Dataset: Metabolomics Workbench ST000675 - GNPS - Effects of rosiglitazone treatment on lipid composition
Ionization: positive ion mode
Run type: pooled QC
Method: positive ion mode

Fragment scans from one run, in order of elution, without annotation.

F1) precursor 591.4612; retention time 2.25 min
**above 70% of base peak** 591.4606
**10-30%** 339.2504
**below 10%** 337.2318, 419.3535, 531.3383, 555.4493, 556.4615, 573.4259, 574.4293, 574.4526

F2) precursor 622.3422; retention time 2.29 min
**above 70% of base peak** 622.3401
**10-30%** 506.2948, 562.3152
**below 10%** 104.1088, 162.9466, 296.0637, 323.2212, 447.2156, 459.2201, 503.2497

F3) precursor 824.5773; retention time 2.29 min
**above 70% of base peak** 546.3607, 824.5795
**10-30%** 465.2355, 487.2798, 568.3326
**below 10%** 341.3064, 487.2572, 524.3806, 548.3551, 617.2174

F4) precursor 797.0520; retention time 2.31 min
**above 70% of base peak** 524.3727, 546.3551
**10-30%** 487.2744
**below 10%** 104.1072, 184.0740, 487.2933, 490.3262, 506.3622, 547.3547

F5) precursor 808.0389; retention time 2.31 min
**above 70% of base peak** 546.3532
**10-30%** 487.2789, 808.0280
**below 10%** 104.1045, 547.3436, 562.3090

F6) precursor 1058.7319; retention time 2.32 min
**above 70% of base peak** 1058.7167
**30-70%** 1047.7384
**10-30%** 524.3716
**below 10%** 104.1078, 487.2834, 506.3712, 526.3700, 546.3575, 797.0581, 1048.7168

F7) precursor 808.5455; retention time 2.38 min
**above 70% of base peak** 546.3549
**30-70%** 547.3583, 808.5461
**10-30%** 487.2816
**below 10%** 104.1085, 184.0721, 488.2854, 543.3467

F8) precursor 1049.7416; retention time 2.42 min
**above 70% of base peak** 1049.7426
**10-30%** 546.3517
**below 10%** 482.3218, 487.2732, 524.3757, 525.3584, 525.3762, 547.3531, 547.3710, 989.6873

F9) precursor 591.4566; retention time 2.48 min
**above 70% of base peak** 591.4601
**10-30%** 321.2124, 574.4607
**below 10%** 59.0669, 88.1178, 311.2149, 311.2348, 339.2439, 339.2671, 556.4477

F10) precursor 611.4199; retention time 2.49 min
**above 70% of base peak** 611.4135
**10-30%** 465.2416, 526.2949, 594.4868
**below 10%** 184.0757, 304.2429, 355.0630, 401.9924, 576.4553

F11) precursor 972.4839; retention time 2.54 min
**above 70% of base peak** 637.3079
**10-30%** 581.2435, 654.3347, 972.4848
**below 10%** 525.1799, 638.3089

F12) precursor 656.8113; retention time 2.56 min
**above 70% of base peak** 639.3130
**30-70%** 583.2517, 637.3037
**10-30%** 581.2475
**below 10%** 525.1800, 526.1856, 527.1907, 582.2480, 654.3283, 656.8118
